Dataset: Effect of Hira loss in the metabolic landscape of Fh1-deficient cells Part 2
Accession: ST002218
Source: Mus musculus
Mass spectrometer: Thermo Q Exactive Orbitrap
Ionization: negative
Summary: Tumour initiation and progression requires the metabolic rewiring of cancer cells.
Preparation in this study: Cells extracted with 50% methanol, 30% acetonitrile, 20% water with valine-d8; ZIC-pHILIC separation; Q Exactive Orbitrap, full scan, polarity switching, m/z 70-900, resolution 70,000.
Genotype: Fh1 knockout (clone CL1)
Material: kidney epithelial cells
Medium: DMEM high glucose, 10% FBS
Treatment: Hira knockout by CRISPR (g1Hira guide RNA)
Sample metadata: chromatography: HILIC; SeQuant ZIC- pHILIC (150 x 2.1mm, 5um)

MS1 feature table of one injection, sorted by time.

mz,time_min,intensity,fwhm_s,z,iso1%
180.034,1.58,1.0e5,4,-,-
140.072,1.60,7.6e5,24,-,-
310.130,1.60,4.5e5,9,-,-
184.061,1.60,4.3e5,21,-,-
394.171,1.60,3.6e5,9,-,-
205.064,1.60,3.6e5,9,-,-
217.119,1.60,3.5e5,7,-,-
201.088,1.60,2.6e5,6,-,-
189.077,1.60,2.0e5,26,-,-
281.059,1.60,1.9e5,5,-,-
312.146,1.60,1.2e5,6,-,-
267.065,1.60,1.1e5,4,-,-
143.035,1.60,1.0e5,27,-,-
194.082,1.60,9.6e4,22,-,-
240.124,1.60,9.6e4,4,-,-
149.061,1.60,9.3e4,9,-,-
96.970,1.62,8.8e5,12,-,-
176.039,1.62,5.7e5,10,-,-
208.065,1.62,3.2e5,9,-,-
244.119,1.62,2.7e5,16,-,-
88.040,1.62,2.1e5,7,-,-
111.009,1.62,1.5e5,14,-,-
614.356,1.64,2.3e5,12,1,44
308.058,1.64,2.2e5,21,-,-
401.187,1.64,2.0e5,7,-,-
242.104,1.64,1.4e5,26,-,-
427.176,1.64,1.3e5,9,-,-
372.126,1.64,1.2e5,11,-,-
395.150,1.64,1.2e5,5,-,-
455.204,1.64,9.4e4,6,-,-
73.030,1.66,6.4e5,39,-,-
165.019,1.66,4.8e5,41,-,-
187.007,1.66,4.6e5,12,-,-
146.082,1.66,3.7e5,9,-,-
456.236,1.66,2.6e5,12,1,32
254.080,1.66,2.2e5,11,-,-
146.028,1.66,1.9e5,10,-,-
298.030,1.66,1.9e5,14,-,-
173.046,1.66,1.6e5,20,-,-
219.102,1.66,1.5e5,11,-,-
424.176,1.66,1.4e5,9,-,-
102.056,1.68,4.4e5,48,-,-
100.023,1.68,4.1e5,10,-,-
144.012,1.68,3.3e5,9,-,-
147.030,1.68,2.4e5,24,-,-
429.192,1.68,2.2e5,11,1,20
174.023,1.68,1.7e5,7,-,-
215.056,1.68,1.3e5,21,-,-
808.120,1.68,9.5e4,16,-,-
240.085,1.70,3.2e5,10,-,-
88.040,1.70,2.6e5,18,-,-
300.028,1.70,2.1e5,11,-,-
316.080,1.70,2.1e5,9,-,-
413.160,1.72,5.3e5,7,1,19
144.067,1.75,1.4e5,20,-,-
94.993,1.75,1.1e5,20,-,-
252.088,1.77,9.3e4,9,-,-
85.030,1.79,5.2e5,37,-,-
192.034,1.79,2.8e5,11,-,-
162.023,1.79,1.4e5,9,-,-
138.020,1.81,8.6e5,10,-,-
137.036,1.81,2.3e5,10,-,-
164.035,1.81,1.9e5,38,-,-
169.098,1.83,1.2e6,30,1,9
114.056,1.83,9.4e4,20,-,-
286.013,1.83,9.3e4,19,-,-
94.981,1.85,8.7e5,34,-,-
130.051,1.85,3.8e5,13,-,-
216.088,1.85,1.4e5,11,-,-
206.047,1.87,3.4e5,36,-,-
146.046,1.87,2.1e5,13,-,-
170.997,1.89,6.2e5,34,-,-
377.143,1.89,2.0e5,41,1,18
250.037,1.89,1.9e5,38,-,-
154.064,1.89,1.1e5,19,-,-
312.012,1.89,1.1e5,31,-,-
160.062,1.91,4.0e5,28,-,-
118.051,1.91,2.5e5,44,-,-
355.098,1.91,1.2e5,31,-,-
154.037,1.93,1.2e5,29,-,-
132.013,1.95,1.7e5,15,-,-
272.019,1.95,1.3e5,38,-,-
84.009,1.98,4.6e5,30,-,-
339.182,2.00,1.4e5,8,-,-
103.999,2.02,4.8e5,29,-,-
475.171,2.06,1.0e5,13,-,-
138.020,2.08,8.9e5,20,-,-
217.083,2.08,2.4e5,24,-,-
219.164,2.08,1.5e5,160,-,-
219.167,2.08,1.2e5,65,-,-
172.991,2.10,1.1e5,15,-,-
77.013,2.14,7.6e5,14,-,-
73.030,2.14,7.2e5,31,-,-
75.015,2.16,2.6e5,9,-,-
108.996,2.21,1.0e5,26,-,-
244.171,2.25,1.6e5,30,-,-
75.026,2.25,1.4e5,13,-,-
164.072,2.25,9.6e4,19,-,-
119.071,2.25,9.1e4,82,-,-
134.061,2.27,3.7e5,387,-,-
98.949,2.29,2.1e5,9,-,-
115.004,2.29,1.3e5,8,-,-
102.064,2.33,5.3e5,50,-,-
149.044,2.33,9.8e4,18,-,-
172.991,2.35,1.3e5,8,-,-
281.249,2.37,5.7e5,21,-,-
188.986,2.40,5.2e5,8,-,-
74.991,2.40,1.9e5,5,-,-
219.186,2.44,1.4e5,79,-,-
330.171,2.44,1.1e5,19,-,-
293.176,2.46,8.9e5,33,1,21
282.252,2.46,1.2e5,11,-,-
73.030,2.48,7.4e5,45,1,5
307.167,2.48,2.2e5,29,-,-
240.144,2.48,1.5e5,24,-,-
303.145,2.48,9.6e4,23,-,-
207.012,2.50,1.5e5,11,-,-
328.156,2.50,1.4e5,19,-,-
80.012,2.50,1.0e5,18,-,-
804.578,2.50,1.0e5,20,1,59
819.561,2.52,4.7e5,23,-,-
381.204,2.52,3.7e5,21,1,24
100.986,2.52,3.6e5,13,-,-
241.145,2.52,2.8e5,34,-,-
116.929,2.52,1.6e5,21,-,-
748.530,2.52,1.5e5,15,1,37
866.557,2.52,1.0e5,10,-,-
820.572,2.54,8.0e5,18,-,-
790.525,2.54,3.9e5,23,1,46
763.562,2.54,2.7e5,15,1,49
816.541,2.54,1.7e5,18,-,-
180.034,2.54,1.3e5,14,-,-
342.135,2.54,1.1e5,23,-,-
792.541,2.56,9.7e5,21,1,46
285.135,2.56,6.3e5,33,1,17
112.052,2.56,5.3e5,114,-,-
219.114,2.56,1.7e5,13,-,-
764.508,2.56,1.6e5,23,1,48
325.156,2.56,1.6e5,10,-,-
842.557,2.56,1.4e5,19,1,54
137.024,2.56,1.4e5,13,-,-
778.562,2.56,1.2e5,19,1,43
167.054,2.56,9.5e4,16,-,-
806.556,2.56,9.3e4,24,-,-
885.551,2.56,9.2e4,15,-,-
239.140,2.58,1.2e6,40,-,-
138.020,2.58,9.8e5,28,-,-
154.087,2.58,8.4e5,10,1,9
386.183,2.58,3.6e5,13,-,-
584.358,2.58,3.2e5,8,1,33
135.971,2.58,3.1e5,8,-,-
844.573,2.58,2.2e5,21,1,48
502.296,2.58,2.0e5,8,-,-
526.295,2.58,1.7e5,8,-,-
722.515,2.58,1.6e5,18,-,-
848.600,2.58,1.4e5,16,1,45
269.103,2.58,1.4e5,15,-,-
235.122,2.58,1.3e5,20,-,-
822.579,2.58,1.1e5,16,-,-
870.589,2.58,1.1e5,16,1,49
868.573,2.58,1.1e5,13,-,-
325.185,2.58,1.0e5,11,-,-
139.007,2.58,9.3e4,13,-,-
436.284,2.61,1.1e6,6,-,-
582.342,2.61,8.5e5,8,1,29
238.109,2.61,7.3e5,20,1,16
554.311,2.61,5.9e5,8,-,-
114.936,2.61,4.8e5,6,-,-
524.279,2.61,4.5e5,8,1,36
475.256,2.61,3.6e5,4,-,-
498.263,2.61,3.3e5,6,-,-
227.093,2.61,3.3e5,8,-,-
129.019,2.61,2.8e5,79,-,-
462.300,2.61,2.6e5,9,-,-
265.148,2.61,2.5e5,14,-,-
152.072,2.61,2.4e5,10,-,-
252.136,2.61,2.1e5,8,-,-
255.088,2.61,1.9e5,8,-,-
105.936,2.61,1.8e5,14,-,-
448.213,2.61,1.4e5,5,-,-
409.236,2.61,1.4e5,5,-,-
311.169,2.61,1.3e5,20,-,-
262.145,2.61,1.3e5,26,-,-
321.107,2.61,1.2e5,5,-,-
122.025,2.61,1.2e5,67,-,-
109.041,2.61,1.0e5,35,-,-
238.122,2.61,9.8e4,9,-,-
621.306,2.63,1.2e6,5,1,37
241.072,2.63,1.0e6,8,-,-
438.300,2.63,8.9e5,6,-,-
171.012,2.63,8.4e5,4,-,-
619.290,2.63,7.9e5,5,-,-
464.315,2.63,6.7e5,6,-,-
162.903,2.63,6.3e5,5,-,-
571.290,2.63,5.5e5,4,-,-
341.281,2.63,5.5e5,4,-,-
452.279,2.63,4.6e5,6,-,-
131.071,2.63,3.7e5,4,-,-
397.199,2.63,3.6e5,4,-,-
260.129,2.63,3.2e5,13,-,-
